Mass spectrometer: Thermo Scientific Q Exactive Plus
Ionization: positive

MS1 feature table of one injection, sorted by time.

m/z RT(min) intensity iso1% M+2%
373.273 10.68 1.5e6 26 -
577.850 10.68 1.4e6 67 -
576.860 10.68 1.2e6 - -
570.312 10.68 8.7e5 53 -
572.353 10.68 7.6e5 - -
572.102 10.68 7.1e5 57 -
559.583 10.68 6.9e5 - -
532.795 10.68 6.8e5 21 -
195.138 10.68 6.7e5 19 -
563.589 10.68 6.5e5 61 -
568.096 10.68 6.1e5 - -
578.603 10.68 5.7e5 - -
563.840 10.68 5.6e5 - -
567.846 10.68 5.3e5 74 -
230.175 10.68 5.1e5 - -
587.116 10.68 5.0e5 - -
466.087 10.68 4.4e5 - -
605.709 10.69 3.9e6 84 -
303.170 10.69 2.0e6 20 -
598.835 10.69 1.6e6 65 -
600.033 10.69 1.5e6 102 -
594.359 10.69 1.2e6 88 -
581.018 10.69 1.1e6 94 -
590.320 10.69 9.4e5 54 -
588.682 10.69 7.6e5 83 -
163.039 10.70 2.3e6 9 -
568.846 10.70 4.8e5 63 -
606.134 10.72 4.1e6 - -
605.883 10.72 3.7e6 88 -
587.616 10.72 1.7e6 - -
601.878 10.72 1.7e6 - -
597.621 10.72 1.6e6 37 -
587.365 10.72 1.6e6 68 -
589.108 10.72 1.4e6 - -
593.364 10.72 1.4e6 36 -
606.635 10.72 1.4e6 - -
601.626 10.72 1.4e6 78 -
593.113 10.72 1.2e6 80 -
597.370 10.72 1.2e6 89 -
588.856 10.72 1.2e6 92 -
488.514 10.72 7.5e5 - -
574.846 10.72 6.7e5 54 -
606.886 10.72 6.6e5 - -
574.596 10.72 6.5e5 59 -
579.103 10.72 6.4e5 - -
583.360 10.72 6.2e5 - -
578.852 10.72 6.1e5 54 -
588.118 10.72 6.0e5 - -
245.153 10.72 5.8e5 - -
583.109 10.72 5.8e5 84 -
602.379 10.72 5.5e5 - -
570.339 10.72 5.3e5 62 -
474.692 10.72 5.2e5 - -
570.590 10.72 5.2e5 25 -
589.609 10.72 5.0e5 - -
474.893 10.72 4.4e5 - -
649.387 10.73 6.8e5 69 -
620.384 10.74 3.4e6 90 -
547.327 10.74 2.0e6 37 8
595.693 10.74 1.0e6 85 -
614.709 10.74 9.3e5 101 -
609.033 10.74 7.7e5 - -
563.823 10.74 7.2e5 - -
592.324 10.74 6.7e5 66 -
603.358 10.74 5.8e5 91 -
740.369 10.74 5.2e5 34 -
629.361 10.76 3.8e6 58 -
617.140 10.76 3.7e6 - -
616.890 10.76 3.0e6 85 -
609.328 10.76 2.3e6 36 19
598.622 10.76 1.8e6 - -
497.319 10.76 1.5e6 - -
598.372 10.76 1.4e6 77 -
497.119 10.76 1.3e6 - -
604.371 10.76 1.2e6 - -
617.642 10.76 1.2e6 - -
620.848 10.76 1.1e6 62 -
497.520 10.76 1.1e6 - -
612.884 10.76 1.1e6 43 -
612.633 10.76 1.0e6 89 -
600.114 10.76 9.8e5 48 -
608.627 10.76 9.8e5 41 -
608.376 10.76 9.3e5 88 -
604.120 10.76 8.3e5 100 -
599.862 10.76 6.5e5 - -
612.333 10.76 6.4e5 60 -
497.720 10.76 5.8e5 - -
493.914 10.76 5.7e5 - -
483.698 10.76 5.6e5 - -
594.115 10.76 5.6e5 69 -
490.509 10.76 5.5e5 - -
599.125 10.76 5.3e5 - -
480.293 10.76 5.1e5 - -
590.109 10.76 4.9e5 - -
406.139 10.76 4.8e5 - -
487.103 10.76 4.7e5 - -
585.855 10.76 4.7e5 - -
580.104 10.76 4.5e5 38 -
628.147 10.78 2.2e6 - -
635.060 10.78 2.1e6 93 -
506.124 10.78 2.1e6 - -
505.924 10.78 1.5e6 - -
506.325 10.78 1.3e6 - -
615.377 10.78 9.4e5 46 -
619.634 10.78 9.3e5 40 -
628.649 10.78 8.4e5 - -
481.054 10.78 8.4e5 - -
480.803 10.78 8.1e5 47 -
611.371 10.78 8.0e5 - -
615.126 10.78 7.9e5 85 -
506.525 10.78 7.8e5 - -
619.384 10.78 7.4e5 77 -
629.385 10.78 6.8e5 99 -
442.316 10.78 6.6e5 - -
623.709 10.78 6.5e5 93 -
492.503 10.78 6.4e5 - -
371.258 10.78 6.0e5 - -
495.909 10.78 5.4e5 - -
492.302 10.78 5.2e5 - -
618.033 10.78 5.0e5 97 -
492.704 10.78 5.0e5 - -
502.519 10.78 4.7e5 - -
627.896 10.80 1.8e6 88 -
609.629 10.80 1.3e6 - -
609.378 10.80 1.1e6 80 -
623.891 10.80 9.3e5 - -
611.120 10.80 8.2e5 42 -
623.640 10.80 7.5e5 84 -
610.369 10.80 7.3e5 92 -
488.897 10.80 6.7e5 - -
502.719 10.80 6.7e5 - -
610.869 10.80 6.4e5 - -
489.098 10.80 6.1e5 - -
403.321 10.80 5.9e5 - -
502.920 10.80 5.4e5 - -
489.299 10.80 5.3e5 - -
601.116 10.80 4.7e5 - -
592.603 10.80 4.6e5 - -
605.122 10.80 4.6e5 79 -
605.373 10.80 4.5e5 - -
610.131 10.80 4.5e5 - -
496.109 10.80 4.5e5 - -
651.374 10.81 3.5e6 64 -
642.861 10.81 1.1e6 68 -
614.338 10.81 5.8e5 67 -
634.346 10.81 5.7e5 71 -
671.400 10.81 5.1e5 59 -
514.930 10.82 2.4e6 - -
639.154 10.82 1.9e6 - -
514.729 10.82 1.7e6 - -
515.130 10.82 1.5e6 - -
638.903 10.82 1.5e6 92 -
515.331 10.82 1.1e6 - -
634.897 10.82 9.6e5 - -
626.384 10.82 9.1e5 38 -
497.903 10.82 8.6e5 - -
501.308 10.82 8.5e5 - -
511.524 10.82 8.1e5 - -
630.641 10.82 8.0e5 - -
634.646 10.82 7.8e5 76 -
501.108 10.82 7.4e5 - -
626.133 10.82 7.4e5 86 -
622.127 10.82 7.3e5 46 -
630.389 10.82 7.2e5 79 -
639.655 10.82 7.0e5 - -
585.836 10.82 6.6e5 37 -
504.714 10.82 6.6e5 - -
497.703 10.82 6.4e5 24 28
621.876 10.82 6.1e5 97 -
508.119 10.82 5.6e5 - -
511.324 10.82 5.5e5 - -
501.509 10.82 5.3e5 - -
498.104 10.82 5.2e5 - -
504.513 10.82 5.1e5 35 -
511.725 10.82 5.0e5 - -
576.822 10.82 4.8e5 - -
504.914 10.82 4.4e5 - -
303.170 10.84 2.2e6 16 -
649.735 10.84 1.8e6 101 -
491.810 10.84 1.7e6 45 -
492.061 10.84 1.6e6 - -
620.635 10.84 1.3e6 - -
620.886 10.84 9.3e5 - -
625.044 10.84 8.0e5 94 -
644.060 10.84 6.4e5 100 -
638.386 10.84 6.1e5 87 -
487.805 10.84 4.9e5 - -
637.323 10.85 1.6e6 36 -
510.314 10.85 5.7e5 - -
523.735 10.86 2.4e6 - -
523.534 10.86 1.9e6 - -
523.935 10.86 1.7e6 - -
650.160 10.86 1.3e6 - -
520.330 10.86 1.1e6 - -
649.909 10.86 1.0e6 117 -
506.708 10.86 1.0e6 - -
524.136 10.86 9.8e5 - -
516.924 10.86 9.0e5 - -
510.113 10.86 8.6e5 - -
631.391 10.86 7.9e5 87 -
